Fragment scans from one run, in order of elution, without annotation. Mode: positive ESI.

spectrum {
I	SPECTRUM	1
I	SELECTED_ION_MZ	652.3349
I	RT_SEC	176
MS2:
> 136.051: 0.213
> 183.129: 0.234
> 211.126: 0.332
> 233.112: 0.133
> 261.108: 0.099
> 279.121: 1.000
> 280.124: 0.134
> 374.199: 0.134
> 442.191: 0.110
> 652.334: 0.154
}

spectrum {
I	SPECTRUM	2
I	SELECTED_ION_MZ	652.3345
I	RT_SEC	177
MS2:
> 70.032: 0.153
> 136.051: 0.216
> 183.128: 0.285
> 211.126: 0.394
> 233.113: 0.181
> 279.120: 1.000
> 280.124: 0.186
> 374.197: 0.124
> 442.189: 0.131
> 652.333: 0.134
}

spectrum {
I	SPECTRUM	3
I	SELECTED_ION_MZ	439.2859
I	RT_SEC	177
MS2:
> 70.032: 0.448
> 86.066: 0.221
> 120.054: 0.121
> 129.077: 0.138
> 136.050: 0.143
> 183.129: 0.710
> 211.126: 0.329
> 229.139: 1.000
> 230.141: 0.152
> 326.196: 0.522
}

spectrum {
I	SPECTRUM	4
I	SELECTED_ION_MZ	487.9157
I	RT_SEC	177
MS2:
> 70.032: 0.212
> 84.050: 0.203
> 116.044: 1.000
> 120.055: 0.192
> 129.077: 0.423
> 136.052: 0.204
> 169.113: 0.251
> 217.116: 0.200
> 226.139: 0.334
> 227.086: 0.383
}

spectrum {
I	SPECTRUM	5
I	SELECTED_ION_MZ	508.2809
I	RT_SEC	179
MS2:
> 120.054: 0.345
> 136.051: 0.958
> 155.059: 0.470
> 183.129: 0.479
> 217.116: 0.848
> 233.112: 0.411
> 244.150: 1.000
> 261.109: 0.335
> 337.214: 0.843
> 365.209: 0.502
}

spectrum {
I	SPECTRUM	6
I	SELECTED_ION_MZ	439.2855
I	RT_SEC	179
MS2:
> 70.032: 0.172
> 86.066: 0.140
> 116.043: 0.139
> 183.129: 1.000
> 184.133: 0.119
> 211.126: 0.826
> 212.131: 0.098
> 229.138: 0.395
> 324.217: 0.089
> 326.197: 0.169
}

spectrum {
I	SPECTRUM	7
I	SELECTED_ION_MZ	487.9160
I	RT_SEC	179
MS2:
> 70.032: 0.349
> 84.050: 0.464
> 116.044: 1.000
> 129.077: 0.475
> 136.052: 0.302
> 169.113: 0.309
> 226.139: 0.434
> 227.086: 0.560
> 240.118: 0.287
> 245.112: 0.259
}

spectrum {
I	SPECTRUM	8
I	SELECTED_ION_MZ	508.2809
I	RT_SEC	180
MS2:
> 70.032: 0.351
> 136.051: 1.000
> 155.059: 0.411
> 183.129: 0.447
> 217.116: 0.701
> 229.138: 0.897
> 233.112: 0.363
> 244.150: 0.896
> 337.214: 0.732
> 365.210: 0.460
}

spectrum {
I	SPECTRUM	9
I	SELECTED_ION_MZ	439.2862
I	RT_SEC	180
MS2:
> 70.032: 0.177
> 86.066: 0.127
> 116.044: 0.202
> 183.129: 1.000
> 184.133: 0.123
> 211.126: 0.767
> 212.130: 0.090
> 229.138: 0.299
> 324.218: 0.087
> 326.196: 0.120
}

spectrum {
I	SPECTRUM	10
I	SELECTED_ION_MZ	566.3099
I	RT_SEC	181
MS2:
> 70.032: 0.105
> 155.059: 0.096
> 169.112: 1.000
> 170.116: 0.134
> 197.110: 0.213
> 338.126: 0.433
> 409.201: 0.231
> 437.196: 0.245
> 446.270: 0.104
> 525.313: 0.303
}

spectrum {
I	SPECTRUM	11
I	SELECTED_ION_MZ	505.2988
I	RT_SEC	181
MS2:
> 70.032: 0.331
> 136.051: 1.000
> 155.059: 0.668
> 183.129: 0.482
> 217.116: 0.428
> 229.138: 0.935
> 244.151: 0.538
> 252.119: 0.219
> 337.213: 0.504
> 365.210: 0.251
}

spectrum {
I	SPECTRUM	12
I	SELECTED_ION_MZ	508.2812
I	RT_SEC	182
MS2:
> 136.051: 1.000
> 155.059: 0.535
> 183.130: 0.357
> 217.117: 0.775
> 229.138: 0.816
> 233.112: 0.379
> 244.150: 0.785
> 261.109: 0.365
> 337.212: 0.709
> 365.209: 0.443
}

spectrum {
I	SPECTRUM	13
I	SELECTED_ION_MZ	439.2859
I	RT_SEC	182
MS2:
> 70.032: 0.256
> 86.066: 0.152
> 116.043: 0.152
> 183.129: 1.000
> 184.133: 0.153
> 211.126: 0.685
> 212.129: 0.120
> 229.138: 0.316
> 324.216: 0.072
> 326.197: 0.146
}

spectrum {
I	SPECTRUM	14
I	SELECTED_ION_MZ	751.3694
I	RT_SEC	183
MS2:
> 166.064: 0.359
> 169.112: 0.314
> 197.110: 0.320
> 233.113: 0.323
> 261.110: 0.526
> 263.125: 0.874
> 326.161: 0.576
> 360.181: 0.288
> 489.231: 1.000
> 751.367: 0.641
}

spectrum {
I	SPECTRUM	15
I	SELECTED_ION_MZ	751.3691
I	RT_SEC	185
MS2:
> 166.063: 0.382
> 169.113: 0.375
> 197.110: 0.362
> 233.114: 0.468
> 261.110: 0.523
> 263.125: 1.000
> 326.161: 0.515
> 489.231: 0.971
> 490.233: 0.371
> 751.367: 0.670
}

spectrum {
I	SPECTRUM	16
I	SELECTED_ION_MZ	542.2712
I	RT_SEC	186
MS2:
> 70.032: 0.212
> 120.053: 0.231
> 136.052: 0.130
> 169.112: 0.345
> 197.110: 0.239
> 217.117: 0.120
> 226.141: 0.118
> 263.125: 1.000
> 264.127: 0.201
> 341.173: 0.119
}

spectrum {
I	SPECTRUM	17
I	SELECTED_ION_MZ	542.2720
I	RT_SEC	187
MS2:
> 70.032: 0.338
> 84.049: 0.295
> 120.055: 0.223
> 129.077: 0.378
> 136.052: 0.176
> 169.113: 0.504
> 197.110: 0.181
> 226.137: 0.229
> 263.125: 1.000
> 264.129: 0.184
}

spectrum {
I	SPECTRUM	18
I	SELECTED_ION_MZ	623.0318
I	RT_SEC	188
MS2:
> 331.944: 0.135
> 393.963: 0.249
> 413.970: 0.153
> 415.966: 0.153
> 455.983: 0.213
> 475.990: 0.234
> 477.985: 0.381
> 540.004: 1.000
> 558.015: 0.332
> 623.032: 0.934
}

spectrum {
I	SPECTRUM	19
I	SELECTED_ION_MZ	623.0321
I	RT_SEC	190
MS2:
> 331.945: 0.142
> 393.964: 0.253
> 413.970: 0.152
> 415.966: 0.134
> 455.982: 0.203
> 475.989: 0.225
> 477.985: 0.399
> 540.004: 1.000
> 558.014: 0.344
> 623.032: 0.963
}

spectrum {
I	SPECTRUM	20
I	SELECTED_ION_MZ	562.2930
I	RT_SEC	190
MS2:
> 70.032: 0.129
> 120.054: 0.191
> 129.077: 0.079
> 166.065: 0.150
> 217.116: 0.092
> 226.139: 0.171
> 263.125: 1.000
> 264.129: 0.173
> 326.161: 0.110
> 536.284: 0.207
}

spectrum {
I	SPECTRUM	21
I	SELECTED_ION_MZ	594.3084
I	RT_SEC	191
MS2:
> 70.032: 0.363
> 115.060: 0.274
> 129.075: 0.243
> 150.034: 0.285
> 169.112: 0.264
> 181.077: 0.277
> 226.102: 0.416
> 263.125: 1.000
> 434.199: 0.255
> 544.278: 0.280
}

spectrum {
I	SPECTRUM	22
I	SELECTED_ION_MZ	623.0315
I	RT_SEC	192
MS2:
> 331.943: 0.142
> 393.963: 0.248
> 413.970: 0.147
> 415.966: 0.134
> 455.982: 0.223
> 475.989: 0.237
> 477.985: 0.389
> 540.004: 1.000
> 558.015: 0.312
> 623.031: 0.935
}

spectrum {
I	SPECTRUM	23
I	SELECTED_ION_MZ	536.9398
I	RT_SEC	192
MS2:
> 70.032: 0.243
> 84.050: 0.169
> 129.077: 0.313
> 136.051: 0.165
> 169.112: 0.280
> 217.117: 0.148
> 226.138: 0.251
> 263.125: 1.000
> 264.129: 0.153
> 389.177: 0.174
}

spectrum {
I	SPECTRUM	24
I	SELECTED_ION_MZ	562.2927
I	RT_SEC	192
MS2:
> 70.032: 0.152
> 120.055: 0.253
> 129.076: 0.119
> 166.064: 0.124
> 169.112: 0.136
> 226.138: 0.194
> 263.125: 1.000
> 264.129: 0.159
> 326.160: 0.122
> 536.286: 0.193
}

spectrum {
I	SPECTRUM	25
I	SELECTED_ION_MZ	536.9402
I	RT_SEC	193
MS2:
> 70.032: 0.291
> 84.050: 0.200
> 120.054: 0.160
> 129.077: 0.310
> 136.051: 0.161
> 169.112: 0.302
> 217.116: 0.168
> 226.138: 0.285
> 263.125: 1.000
> 264.128: 0.179
}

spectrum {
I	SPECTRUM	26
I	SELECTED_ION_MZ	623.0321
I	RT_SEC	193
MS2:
> 331.944: 0.132
> 393.964: 0.252
> 413.970: 0.155
> 415.967: 0.137
> 455.982: 0.213
> 475.989: 0.237
> 477.985: 0.401
> 540.004: 1.000
> 558.015: 0.324
> 623.032: 0.977
}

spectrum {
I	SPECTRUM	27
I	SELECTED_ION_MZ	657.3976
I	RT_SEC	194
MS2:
> 169.112: 0.057
> 171.128: 0.087
> 197.109: 0.077
> 199.125: 0.170
> 263.125: 0.636
> 264.127: 0.080
> 298.198: 0.038
> 360.183: 1.000
> 361.186: 0.220
> 459.254: 0.047
}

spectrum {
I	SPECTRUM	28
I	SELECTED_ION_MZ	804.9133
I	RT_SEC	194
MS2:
> 129.077: 0.095
> 166.066: 0.124
> 209.073: 0.062
> 226.138: 0.089
> 263.125: 1.000
> 264.127: 0.202
> 371.163: 0.060
> 389.176: 0.140
> 673.850: 0.073
> 804.911: 0.391
}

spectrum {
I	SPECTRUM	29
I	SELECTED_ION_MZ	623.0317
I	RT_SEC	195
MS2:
> 331.944: 0.134
> 393.964: 0.254
> 413.970: 0.167
> 415.966: 0.154
> 455.982: 0.213
> 475.989: 0.253
> 477.986: 0.386
> 540.004: 1.000
> 558.015: 0.338
> 623.032: 0.922
}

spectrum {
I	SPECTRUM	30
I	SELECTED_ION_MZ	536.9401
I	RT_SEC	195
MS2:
> 70.032: 0.257
> 84.049: 0.192
> 120.055: 0.177
> 129.077: 0.278
> 169.112: 0.296
> 197.110: 0.188
> 217.116: 0.199
> 226.139: 0.344
> 263.124: 1.000
> 389.177: 0.182
}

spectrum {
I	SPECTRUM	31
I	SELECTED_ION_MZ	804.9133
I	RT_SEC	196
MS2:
> 166.066: 0.206
> 197.112: 0.125
> 240.118: 0.127
> 245.115: 0.134
> 263.125: 1.000
> 264.128: 0.254
> 341.170: 0.118
> 389.176: 0.140
> 588.300: 0.127
> 804.913: 0.519
}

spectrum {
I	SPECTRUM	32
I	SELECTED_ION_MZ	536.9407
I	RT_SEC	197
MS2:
> 70.032: 0.352
> 84.050: 0.196
> 129.077: 0.436
> 136.052: 0.205
> 169.112: 0.356
> 197.109: 0.160
> 226.139: 0.368
> 240.119: 0.164
> 263.124: 1.000
> 264.128: 0.169
}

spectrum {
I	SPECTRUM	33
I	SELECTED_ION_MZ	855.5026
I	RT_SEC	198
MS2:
> 263.125: 0.207
> 298.164: 0.177
> 360.183: 1.000
> 361.187: 0.238
> 397.237: 0.365
> 398.241: 0.092
> 468.313: 0.069
> 496.309: 0.318
> 497.314: 0.104
> 855.500: 0.146
}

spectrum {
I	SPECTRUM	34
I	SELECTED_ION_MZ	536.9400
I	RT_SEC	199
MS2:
> 70.032: 0.242
> 129.077: 0.312
> 169.111: 0.363
> 197.109: 0.174
> 226.138: 0.273
> 240.120: 0.151
> 245.112: 0.156
> 263.125: 1.000
> 264.127: 0.193
> 326.160: 0.152
}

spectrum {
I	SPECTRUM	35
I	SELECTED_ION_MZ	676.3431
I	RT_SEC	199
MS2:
> 70.032: 0.072
> 120.055: 0.104
> 166.064: 0.124
> 201.088: 0.077
> 217.116: 0.098
> 226.137: 0.119
> 229.085: 0.073
> 263.125: 1.000
> 264.129: 0.169
> 376.161: 0.150
}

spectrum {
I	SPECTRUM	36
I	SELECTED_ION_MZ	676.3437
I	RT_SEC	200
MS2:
> 70.032: 0.109
> 120.054: 0.107
> 166.065: 0.102
> 189.067: 0.101
> 217.116: 0.103
> 226.138: 0.174
> 263.125: 1.000
> 264.129: 0.147
> 376.161: 0.146
> 460.287: 0.101
}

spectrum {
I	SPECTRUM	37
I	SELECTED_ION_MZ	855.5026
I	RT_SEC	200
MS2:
> 263.124: 0.198
> 298.163: 0.178
> 360.183: 1.000
> 361.185: 0.228
> 397.238: 0.330
> 398.240: 0.091
> 468.313: 0.085
> 496.310: 0.302
> 497.311: 0.119
> 855.498: 0.145
}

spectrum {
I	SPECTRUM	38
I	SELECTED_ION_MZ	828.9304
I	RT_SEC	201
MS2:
> 226.102: 0.157
> 244.114: 0.257
> 341.172: 1.000
> 342.175: 0.178
> 434.197: 0.209
> 526.266: 0.121
> 644.338: 0.091
> 645.344: 0.078
> 673.337: 0.237
> 674.340: 0.087
}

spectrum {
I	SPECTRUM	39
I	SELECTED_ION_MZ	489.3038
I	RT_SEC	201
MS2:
> 70.031: 0.167
> 86.065: 0.106
> 120.054: 0.373
> 183.129: 1.000
> 211.127: 0.378
> 217.116: 0.479
> 218.117: 0.104
> 245.113: 0.382
> 245.171: 0.111
> 342.226: 0.226
}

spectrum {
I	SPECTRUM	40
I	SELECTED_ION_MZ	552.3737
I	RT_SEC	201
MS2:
> 70.032: 0.109
> 86.065: 0.055
> 183.129: 0.392
> 184.132: 0.047
> 211.126: 0.472
> 212.129: 0.065
> 229.138: 1.000
> 230.141: 0.130
> 324.218: 0.099
> 552.374: 0.084
}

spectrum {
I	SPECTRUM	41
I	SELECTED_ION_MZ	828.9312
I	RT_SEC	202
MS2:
> 226.102: 0.171
> 244.113: 0.257
> 341.172: 1.000
> 342.175: 0.207
> 434.198: 0.194
> 526.268: 0.103
> 531.254: 0.083
> 644.340: 0.101
> 645.343: 0.109
> 673.339: 0.209
}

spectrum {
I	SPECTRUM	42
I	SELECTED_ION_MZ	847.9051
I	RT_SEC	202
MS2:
> 209.074: 0.090
> 226.103: 0.115
> 341.174: 0.218
> 663.811: 0.100
> 664.316: 0.113
> 677.816: 0.097
> 678.318: 0.072
> 839.402: 0.082
> 839.890: 0.066
> 847.905: 1.000
}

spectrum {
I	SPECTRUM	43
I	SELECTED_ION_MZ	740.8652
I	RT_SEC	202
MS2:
> 217.118: 0.183
> 226.138: 0.162
> 233.081: 0.157
> 263.125: 1.000
> 264.128: 0.189
> 266.100: 0.141
> 351.192: 0.329
> 379.191: 0.192
> 478.262: 0.145
> 714.386: 0.126
}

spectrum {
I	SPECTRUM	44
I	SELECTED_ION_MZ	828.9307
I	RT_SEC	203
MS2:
> 226.102: 0.175
> 244.113: 0.206
> 341.172: 1.000
> 342.175: 0.214
> 434.197: 0.209
> 526.269: 0.114
> 531.253: 0.088
> 645.346: 0.097
> 673.338: 0.205
> 674.343: 0.089
}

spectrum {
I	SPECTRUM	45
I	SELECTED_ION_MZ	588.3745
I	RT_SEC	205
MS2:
> 86.066: 0.238
> 120.054: 0.310
> 183.129: 0.606
> 211.126: 0.595
> 217.116: 0.687
> 231.154: 0.208
> 245.113: 1.000
> 324.218: 0.203
> 358.203: 0.487
> 471.291: 0.176
}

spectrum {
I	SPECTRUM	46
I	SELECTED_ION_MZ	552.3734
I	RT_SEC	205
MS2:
> 70.031: 0.123
> 86.065: 0.059
> 181.077: 0.063
> 183.129: 0.393
> 211.126: 0.473
> 212.131: 0.063
> 229.138: 1.000
> 230.141: 0.137
> 324.218: 0.103
> 552.373: 0.062
}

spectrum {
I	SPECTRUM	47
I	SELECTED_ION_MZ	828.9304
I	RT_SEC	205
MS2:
> 226.102: 0.173
> 244.114: 0.259
> 341.172: 1.000
> 342.175: 0.194
> 434.198: 0.209
> 526.268: 0.115
> 531.254: 0.088
> 645.343: 0.103
> 673.337: 0.223
> 674.344: 0.097
}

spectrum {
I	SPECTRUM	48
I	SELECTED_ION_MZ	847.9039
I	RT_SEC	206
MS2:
> 209.074: 0.092
> 226.100: 0.084
> 341.173: 0.141
> 434.201: 0.078
> 663.815: 0.147
> 664.314: 0.088
> 677.811: 0.122
> 784.373: 0.075
> 839.892: 0.124
> 847.902: 1.000
}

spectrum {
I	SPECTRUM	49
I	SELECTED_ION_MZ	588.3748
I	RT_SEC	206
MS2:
> 86.065: 0.249
> 120.054: 0.374
> 183.129: 0.704
> 211.126: 0.615
> 217.116: 0.793
> 245.113: 1.000
> 246.117: 0.193
> 324.217: 0.188
> 358.204: 0.537
> 588.372: 0.187
}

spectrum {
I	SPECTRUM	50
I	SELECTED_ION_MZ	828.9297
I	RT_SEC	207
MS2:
> 226.102: 0.203
> 244.113: 0.263
> 341.172: 1.000
> 342.174: 0.209
> 434.197: 0.203
> 436.249: 0.086
> 526.268: 0.111
> 645.347: 0.101
> 673.341: 0.227
> 674.340: 0.106
}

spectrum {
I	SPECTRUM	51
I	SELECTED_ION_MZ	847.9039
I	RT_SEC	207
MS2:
> 209.074: 0.088
> 226.102: 0.123
> 341.172: 0.147
> 406.203: 0.077
> 663.815: 0.174
> 664.317: 0.091
> 677.813: 0.091
> 839.394: 0.085
> 839.894: 0.075
> 847.905: 1.000
}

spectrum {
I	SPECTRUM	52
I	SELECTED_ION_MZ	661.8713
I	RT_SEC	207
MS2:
> 70.032: 0.101
> 86.066: 0.103
> 183.130: 0.104
> 245.097: 1.000
> 263.124: 0.127
> 342.173: 0.111
> 397.236: 0.201
> 455.256: 0.110
> 496.310: 0.227
> 583.323: 0.279
}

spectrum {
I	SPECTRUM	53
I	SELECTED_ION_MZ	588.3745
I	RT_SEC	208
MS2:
> 70.032: 0.164
> 86.066: 0.166
> 120.054: 0.227
> 183.129: 0.717
> 211.127: 0.729
> 217.116: 0.381
> 245.113: 0.480
> 263.125: 1.000
> 324.216: 0.155
> 358.202: 0.238
}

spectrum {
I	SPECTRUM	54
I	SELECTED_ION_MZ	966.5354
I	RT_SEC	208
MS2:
> 263.125: 0.140
> 360.183: 1.000
> 361.186: 0.225
> 381.206: 0.045
> 409.202: 0.135
> 459.254: 0.032
> 480.277: 0.044
> 508.273: 0.199
> 509.276: 0.053
> 607.343: 0.070
}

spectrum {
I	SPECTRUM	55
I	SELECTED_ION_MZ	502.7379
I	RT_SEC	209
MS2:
> 120.054: 0.591
> 358.659: 0.196
> 396.695: 0.143
> 407.188: 0.497
> 407.689: 0.184
> 420.196: 0.198
> 429.201: 0.746
> 429.702: 0.373
> 480.723: 0.180
> 502.738: 1.000
}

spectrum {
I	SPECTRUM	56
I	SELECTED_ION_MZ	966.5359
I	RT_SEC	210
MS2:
> 263.125: 0.164
> 360.183: 1.000
> 361.186: 0.255
> 381.206: 0.058
> 409.201: 0.181
> 410.205: 0.034
> 480.280: 0.044
> 508.273: 0.196
> 509.276: 0.061
> 607.343: 0.073
}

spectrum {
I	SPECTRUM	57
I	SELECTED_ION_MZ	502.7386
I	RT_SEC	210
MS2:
> 120.054: 0.742
> 323.157: 0.202
> 380.673: 0.208
> 396.695: 0.231
> 407.190: 0.596
> 407.689: 0.273
> 429.202: 0.999
> 429.703: 0.467
> 480.723: 0.195
> 502.737: 1.000
}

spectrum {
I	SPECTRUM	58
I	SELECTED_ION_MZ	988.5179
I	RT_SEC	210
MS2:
> 189.068: 0.023
> 263.124: 0.074
> 360.182: 0.201
> 361.186: 0.028
> 409.202: 0.025
> 841.443: 0.042
> 945.490: 0.022
> 960.451: 0.049
> 961.449: 0.028
> 988.519: 1.000
}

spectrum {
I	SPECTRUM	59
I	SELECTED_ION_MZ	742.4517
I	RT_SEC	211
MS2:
> 155.059: 0.542
> 183.129: 0.753
> 211.126: 1.000
> 231.154: 0.340
> 284.127: 0.264
> 324.218: 0.349
> 399.196: 0.228
> 441.300: 0.811
> 512.283: 0.240
> 742.451: 0.291
}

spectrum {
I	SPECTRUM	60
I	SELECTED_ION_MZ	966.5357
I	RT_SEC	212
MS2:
> 263.125: 0.153
> 360.182: 1.000
> 361.186: 0.208
> 381.202: 0.038
> 409.202: 0.167
> 459.256: 0.040
> 480.277: 0.041
> 508.273: 0.193
> 509.277: 0.061
> 607.341: 0.095
}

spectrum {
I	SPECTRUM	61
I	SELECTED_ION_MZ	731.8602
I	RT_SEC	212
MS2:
> 130.976: 0.261
> 148.989: 0.149
> 217.116: 0.126
> 226.138: 0.222
> 263.125: 1.000
> 264.130: 0.161
> 377.009: 0.243
> 622.029: 0.585
> 644.008: 0.130
> 714.382: 0.160
}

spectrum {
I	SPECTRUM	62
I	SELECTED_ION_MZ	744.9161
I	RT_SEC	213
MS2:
> 169.113: 0.717
> 183.130: 0.178
> 189.069: 0.205
> 197.110: 0.192
> 211.127: 0.314
> 229.138: 1.000
> 338.124: 0.409
> 409.202: 0.384
> 437.198: 0.576
> 441.300: 0.221
}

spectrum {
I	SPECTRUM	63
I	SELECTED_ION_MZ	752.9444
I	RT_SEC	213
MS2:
> 70.032: 0.034
> 169.112: 0.038
> 263.124: 0.288
> 264.129: 0.045
> 360.183: 1.000
> 361.185: 0.240
> 362.189: 0.031
> 638.349: 0.042
> 751.438: 0.050
}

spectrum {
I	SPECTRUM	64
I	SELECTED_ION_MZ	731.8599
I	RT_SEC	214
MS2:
> 130.976: 0.317
> 148.989: 0.213
> 167.000: 0.152
> 245.097: 0.133
> 263.123: 0.279
> 377.008: 0.438
> 409.202: 0.172
> 602.023: 0.148
> 622.027: 1.000
> 644.009: 0.218
}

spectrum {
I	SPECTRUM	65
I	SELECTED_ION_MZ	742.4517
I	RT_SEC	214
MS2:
> 155.058: 0.217
> 169.112: 1.000
> 189.068: 0.360
> 197.108: 0.294
> 229.139: 0.733
> 338.125: 0.357
> 409.200: 0.467
> 437.197: 0.372
> 739.365: 0.221
> 739.875: 0.198
}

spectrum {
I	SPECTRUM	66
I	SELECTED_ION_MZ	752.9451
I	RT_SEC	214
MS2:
> 211.127: 0.037
> 263.125: 0.335
> 264.128: 0.063
> 360.183: 1.000
> 361.186: 0.214
> 362.189: 0.031
> 638.354: 0.038
> 751.435: 0.053
}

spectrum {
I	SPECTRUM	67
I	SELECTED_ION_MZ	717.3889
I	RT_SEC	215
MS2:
> 169.113: 0.226
> 245.098: 1.000
> 342.171: 0.203
> 381.206: 0.337
> 409.202: 0.666
> 455.260: 0.167
> 480.277: 0.221
> 508.273: 0.472
> 583.321: 0.510
> 584.325: 0.218
}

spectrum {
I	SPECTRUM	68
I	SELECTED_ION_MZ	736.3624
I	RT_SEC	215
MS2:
> 130.976: 0.357
> 148.988: 0.289
> 377.009: 0.498
> 409.203: 0.111
> 600.809: 0.106
> 602.017: 0.121
> 622.030: 0.870
> 623.031: 0.116
> 644.009: 0.302
> 736.364: 1.000
}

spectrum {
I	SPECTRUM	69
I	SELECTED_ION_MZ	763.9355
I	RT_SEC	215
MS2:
> 183.129: 0.164
> 211.127: 0.216
> 263.125: 0.283
> 360.182: 1.000
> 361.186: 0.207
> 622.026: 0.080
> 707.392: 0.348
> 707.892: 0.366
> 708.396: 0.144
> 763.934: 0.140
}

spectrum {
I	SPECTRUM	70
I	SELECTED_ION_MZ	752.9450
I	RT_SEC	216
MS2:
> 195.094: 0.030
> 263.125: 0.396
> 264.128: 0.065
> 360.183: 1.000
> 361.187: 0.229
> 362.190: 0.038
> 537.300: 0.031
> 638.351: 0.037
> 751.438: 0.047
}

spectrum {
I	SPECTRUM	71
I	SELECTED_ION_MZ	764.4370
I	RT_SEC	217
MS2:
> 183.128: 0.244
> 211.126: 0.242
> 263.126: 0.250
> 360.184: 1.000
> 361.183: 0.185
> 707.392: 0.464
> 707.893: 0.335
> 708.398: 0.159
> 708.891: 0.107
> 764.430: 0.107
}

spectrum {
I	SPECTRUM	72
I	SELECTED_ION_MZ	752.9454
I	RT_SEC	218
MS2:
> 70.032: 0.039
> 126.029: 0.031
> 197.109: 0.033
> 263.125: 0.345
> 264.129: 0.069
> 308.185: 0.031
> 360.183: 1.000
> 361.186: 0.256
> 751.437: 0.035
}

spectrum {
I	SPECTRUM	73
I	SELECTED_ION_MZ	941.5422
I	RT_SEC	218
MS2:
> 136.052: 0.435
> 181.078: 0.326
> 183.131: 0.200
> 197.110: 0.253
> 292.116: 1.000
> 421.166: 0.719
> 441.303: 0.357
> 617.290: 0.203
> 826.463: 0.252
> 941.545: 0.375
}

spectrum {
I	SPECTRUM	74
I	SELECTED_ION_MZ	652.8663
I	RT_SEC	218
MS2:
> 116.044: 0.793
> 169.112: 0.780
> 310.128: 0.643
> 342.173: 0.482
> 381.206: 0.732
> 409.201: 1.000
> 410.205: 0.461
> 455.259: 0.641
> 508.275: 0.758
> 583.323: 0.797
}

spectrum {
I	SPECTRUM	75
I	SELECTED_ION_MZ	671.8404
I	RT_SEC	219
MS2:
> 536.283: 0.225
> 536.777: 0.177
> 559.284: 0.162
> 600.809: 0.203
> 614.308: 0.156
> 614.807: 0.192
> 623.317: 0.603
> 623.814: 0.519
> 624.314: 0.157
> 671.841: 1.000
}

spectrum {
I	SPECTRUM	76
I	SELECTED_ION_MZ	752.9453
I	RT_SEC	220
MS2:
> 189.070: 0.053
> 195.094: 0.042
> 211.128: 0.047
> 263.125: 0.286
> 264.132: 0.032
> 360.184: 1.000
> 361.186: 0.205
> 638.351: 0.036
> 751.437: 0.041
}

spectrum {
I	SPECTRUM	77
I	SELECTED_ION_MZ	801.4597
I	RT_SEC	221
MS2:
> 169.112: 0.824
> 183.129: 0.417
> 211.127: 0.480
> 338.125: 0.604
> 342.229: 0.677
> 409.203: 0.580
> 437.197: 1.000
> 438.200: 0.265
> 550.285: 0.317
> 607.311: 0.194
}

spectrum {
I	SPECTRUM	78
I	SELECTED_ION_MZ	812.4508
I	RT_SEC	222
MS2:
> 169.111: 0.087
> 183.127: 0.067
> 263.122: 0.056
> 342.226: 0.070
> 360.182: 0.059
> 409.202: 0.057
> 437.195: 0.069
> 755.905: 0.088
> 756.409: 0.096
> 812.450: 1.000
}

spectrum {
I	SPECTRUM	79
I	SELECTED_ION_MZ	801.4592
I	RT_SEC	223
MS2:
> 169.112: 1.000
> 183.129: 0.572
> 197.111: 0.218
> 211.126: 0.518
> 338.125: 0.868
> 342.229: 0.917
> 409.201: 0.812
> 437.197: 0.975
> 438.201: 0.455
> 550.288: 0.267
}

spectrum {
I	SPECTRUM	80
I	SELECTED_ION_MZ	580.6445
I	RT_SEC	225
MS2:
> 70.032: 0.356
> 86.066: 0.710
> 118.060: 0.273
> 167.060: 0.271
> 169.113: 1.000
> 195.058: 0.254
> 213.070: 0.248
> 231.156: 0.266
> 424.206: 0.422
> 500.282: 0.250
}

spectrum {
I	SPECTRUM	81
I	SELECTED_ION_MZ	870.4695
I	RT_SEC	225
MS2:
> 749.937: 0.025
> 750.428: 0.027
> 820.436: 0.046
> 860.971: 0.035
> 861.455: 0.063
> 861.956: 0.073
> 862.974: 0.087
> 863.469: 0.083
> 863.975: 0.049
> 870.469: 1.000
}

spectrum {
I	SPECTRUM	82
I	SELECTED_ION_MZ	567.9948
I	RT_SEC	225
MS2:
> 70.032: 0.291
> 86.066: 0.417
> 118.061: 0.136
> 169.112: 1.000
> 197.110: 0.319
> 231.153: 0.402
> 241.067: 0.135
> 338.124: 0.437
> 409.200: 0.172
> 437.196: 0.342
}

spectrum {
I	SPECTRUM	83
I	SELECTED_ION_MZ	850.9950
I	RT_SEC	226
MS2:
> 169.113: 0.587
> 183.129: 0.315
> 211.127: 0.333
> 231.154: 0.590
> 338.126: 0.408
> 409.202: 0.486
> 437.198: 1.000
> 438.201: 0.254
> 441.302: 0.410
> 550.285: 0.396
}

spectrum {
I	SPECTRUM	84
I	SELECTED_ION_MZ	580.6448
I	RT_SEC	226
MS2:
> 70.032: 0.368
> 86.066: 0.719
> 118.059: 0.253
> 169.113: 1.000
> 195.058: 0.234
> 197.107: 0.214
> 231.155: 0.285
> 338.124: 0.210
> 424.210: 0.251
> 478.226: 0.228
}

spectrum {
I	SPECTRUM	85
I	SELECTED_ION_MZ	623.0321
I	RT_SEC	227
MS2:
> 331.944: 0.118
> 393.963: 0.215
> 413.971: 0.121
> 415.966: 0.130
> 455.982: 0.182
> 475.989: 0.206
> 477.985: 0.350
> 540.004: 0.959
> 558.015: 0.303
> 623.032: 1.000
}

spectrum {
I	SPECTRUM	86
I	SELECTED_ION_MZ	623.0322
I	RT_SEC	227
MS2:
> 331.943: 0.144
> 393.964: 0.284
> 413.971: 0.168
> 415.967: 0.142
> 455.983: 0.224
> 475.990: 0.251
> 477.985: 0.400
> 540.004: 1.000
> 558.014: 0.344
> 623.031: 0.975
}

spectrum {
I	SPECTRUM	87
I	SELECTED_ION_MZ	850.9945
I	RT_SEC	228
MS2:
> 169.112: 0.491
> 183.129: 0.276
> 211.127: 0.266
> 231.154: 0.548
> 338.126: 0.368
> 409.200: 0.400
> 437.197: 1.000
> 438.200: 0.262
> 441.301: 0.478
> 550.284: 0.320
}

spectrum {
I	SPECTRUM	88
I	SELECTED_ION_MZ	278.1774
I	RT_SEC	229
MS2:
> 91.024: 0.471
> 105.042: 0.544
> 117.043: 0.635
> 155.063: 0.406
> 191.066: 1.000
> 203.067: 0.334
> 204.075: 0.357
> 205.083: 0.495
> 218.092: 0.684
> 233.116: 0.609
}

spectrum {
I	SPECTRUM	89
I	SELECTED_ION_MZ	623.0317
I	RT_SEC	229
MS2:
> 331.943: 0.138
> 393.963: 0.236
> 413.971: 0.146
> 415.966: 0.128
> 455.981: 0.204
> 475.990: 0.224
> 477.985: 0.370
> 540.003: 0.995
> 558.015: 0.330
> 623.031: 1.000
}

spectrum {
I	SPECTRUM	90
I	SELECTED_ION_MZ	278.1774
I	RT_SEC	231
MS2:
> 91.024: 0.489
> 105.042: 0.546
> 117.043: 0.673
> 155.063: 0.389
> 179.065: 0.417
> 191.066: 1.000
> 203.067: 0.354
> 205.082: 0.601
> 218.092: 0.711
> 233.116: 0.646
}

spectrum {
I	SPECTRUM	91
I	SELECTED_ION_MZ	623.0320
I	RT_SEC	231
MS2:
> 331.944: 0.127
> 393.963: 0.208
> 413.970: 0.147
> 415.966: 0.125
> 455.983: 0.188
> 475.990: 0.206
> 477.985: 0.363
> 540.004: 0.967
> 558.015: 0.317
> 623.031: 1.000
}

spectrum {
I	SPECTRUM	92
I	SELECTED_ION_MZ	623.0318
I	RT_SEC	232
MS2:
> 331.944: 0.143
> 393.963: 0.245
> 413.970: 0.187
> 415.966: 0.135
> 455.982: 0.205
> 475.990: 0.250
> 477.985: 0.395
> 540.004: 1.000
> 558.015: 0.356
> 623.032: 0.997
}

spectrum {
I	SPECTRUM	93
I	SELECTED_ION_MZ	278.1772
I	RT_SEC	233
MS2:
> 91.024: 0.520
> 105.042: 0.699
> 117.043: 0.623
> 155.063: 0.391
> 178.057: 0.396
> 191.066: 1.000
> 203.068: 0.384
> 205.082: 0.548
> 218.091: 0.859
> 233.117: 0.829
}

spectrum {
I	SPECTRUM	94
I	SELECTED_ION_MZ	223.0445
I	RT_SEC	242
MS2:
> 130.977: 0.096
> 151.000: 0.102
> 162.947: 0.088
> 169.014: 0.108
> 190.982: 0.619
> 191.981: 0.101
> 207.015: 0.732
> 208.016: 0.129
> 208.994: 1.000
> 209.995: 0.182
}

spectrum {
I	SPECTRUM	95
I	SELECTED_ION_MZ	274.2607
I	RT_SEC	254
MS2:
> 70.032: 0.078
> 88.044: 0.087
> 102.064: 0.022
> 106.059: 0.085
> 130.977: 0.031
> 203.067: 0.023
> 230.232: 0.023
> 256.250: 0.196
> 257.255: 0.039
> 274.260: 1.000
}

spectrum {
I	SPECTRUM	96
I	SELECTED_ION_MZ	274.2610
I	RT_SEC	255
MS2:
> 70.032: 0.047
> 88.045: 0.109
> 102.063: 0.054
> 106.058: 0.105
> 116.959: 0.027
> 130.974: 0.030
> 207.032: 0.026
> 235.155: 0.034
> 256.249: 0.167
> 274.262: 1.000
}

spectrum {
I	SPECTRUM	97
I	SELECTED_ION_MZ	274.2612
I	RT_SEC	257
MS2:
> 88.046: 0.185
> 91.025: 0.044
> 102.063: 0.153
> 106.058: 0.095
> 130.978: 0.061
> 191.064: 0.066
> 230.230: 0.076
> 256.251: 0.316
> 257.247: 0.052
> 274.260: 1.000
}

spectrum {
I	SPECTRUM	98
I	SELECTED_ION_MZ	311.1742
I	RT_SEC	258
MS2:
> 108.999: 0.042
> 111.016: 0.093
> 125.036: 0.036
> 135.021: 0.036
> 153.031: 0.195
> 181.100: 0.084
> 191.089: 0.139
> 209.099: 1.000
> 210.101: 0.069
> 237.096: 0.150
}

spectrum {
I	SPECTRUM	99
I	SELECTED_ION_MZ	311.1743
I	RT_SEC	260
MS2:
> 98.946: 0.051
> 109.001: 0.064
> 111.017: 0.172
> 149.072: 0.039
> 153.031: 0.242
> 181.101: 0.071
> 191.087: 0.119
> 209.099: 1.000
> 210.102: 0.097
> 237.098: 0.155
}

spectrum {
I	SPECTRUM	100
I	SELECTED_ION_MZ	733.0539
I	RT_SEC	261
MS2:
> 130.977: 0.458
> 148.989: 0.395
> 150.985: 0.202
> 167.002: 0.151
> 168.999: 0.210
> 377.009: 0.253
> 602.027: 0.152
> 622.029: 1.000
> 623.030: 0.188
> 644.009: 0.935
}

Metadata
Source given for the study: Skin microbe isolates
Instrument: impact HD
This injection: extract: SPE HLB, 100% MeOH elution; setting: human skin isolate; material: culture extract of skin isolate; medium: TSB
Project: Human Skin Microbiome Isolates
